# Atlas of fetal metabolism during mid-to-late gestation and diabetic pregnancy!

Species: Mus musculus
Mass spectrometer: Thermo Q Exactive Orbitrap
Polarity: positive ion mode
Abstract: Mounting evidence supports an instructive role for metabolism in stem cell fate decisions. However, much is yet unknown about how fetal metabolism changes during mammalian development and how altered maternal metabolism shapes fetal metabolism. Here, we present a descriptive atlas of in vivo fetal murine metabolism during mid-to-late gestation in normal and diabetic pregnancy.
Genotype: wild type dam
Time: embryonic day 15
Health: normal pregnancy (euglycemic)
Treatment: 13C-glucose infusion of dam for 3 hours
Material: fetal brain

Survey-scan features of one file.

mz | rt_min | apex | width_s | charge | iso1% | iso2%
304.210 | 2.17 | 8.3e4 | 54 | - | - | -
282.248 | 2.17 | 7.6e4 | 35 | - | - | -
330.169 | 2.17 | 4.1e4 | 79 | - | - | -
206.084 | 2.22 | 5.0e4 | 47 | - | - | -
381.296 | 2.22 | 4.9e4 | 29 | - | - | -
197.093 | 2.22 | 4.6e4 | 25 | - | - | -
134.081 | 2.22 | 4.5e4 | 28 | - | - | -
162.112 | 2.22 | 4.3e4 | 38 | - | - | -
212.115 | 2.22 | 3.2e4 | 60 | - | - | -
224.185 | 2.22 | 3.1e4 | 79 | - | - | -
208.154 | 2.27 | 1.8e5 | 32 | - | - | -
173.128 | 2.27 | 1.4e5 | 25 | - | - | -
174.021 | 2.27 | 1.3e5 | 41 | - | - | -
100.076 | 2.27 | 7.0e4 | 35 | - | - | -
189.131 | 2.27 | 4.3e4 | 51 | - | - | -
177.031 | 2.27 | 4.0e4 | 35 | - | - | -
159.101 | 2.27 | 3.4e4 | 28 | - | - | -
136.061 | 2.32 | 1.1e5 | 38 | - | - | -
212.062 | 2.32 | 9.7e4 | 102 | - | - | -
86.060 | 2.32 | 9.2e4 | 69 | - | - | -
579.367 | 2.32 | 7.1e4 | 22 | - | - | -
156.101 | 2.32 | 6.2e4 | 79 | - | - | -
212.178 | 2.32 | 4.2e4 | 44 | - | - | -
155.081 | 2.32 | 3.9e4 | 41 | - | - | -
212.015 | 2.32 | 3.9e4 | 19 | - | - | -
212.074 | 2.32 | 3.7e4 | 41 | - | - | -
509.182 | 2.38 | 1.1e5 | 35 | - | - | -
212.130 | 2.38 | 7.7e4 | 25 | - | - | -
212.105 | 2.38 | 7.5e4 | 51 | - | - | -
212.176 | 2.38 | 5.5e4 | 41 | - | - | -
150.038 | 2.38 | 4.7e4 | 35 | - | - | -
301.105 | 2.38 | 3.6e4 | 32 | - | - | -
120.055 | 2.38 | 3.0e4 | 19 | - | - | -
187.107 | 2.38 | 1.9e4 | 29 | - | - | -
234.133 | 2.43 | 1.2e5 | 67 | - | - | -
190.049 | 2.43 | 4.2e4 | 130 | - | - | -
244.117 | 2.43 | 1.9e4 | 131 | - | - | -
150.058 | 2.48 | 7.0e4 | 35 | - | - | -
161.091 | 2.48 | 5.5e4 | 51 | - | - | -
176.037 | 2.48 | 5.3e4 | 47 | - | - | -
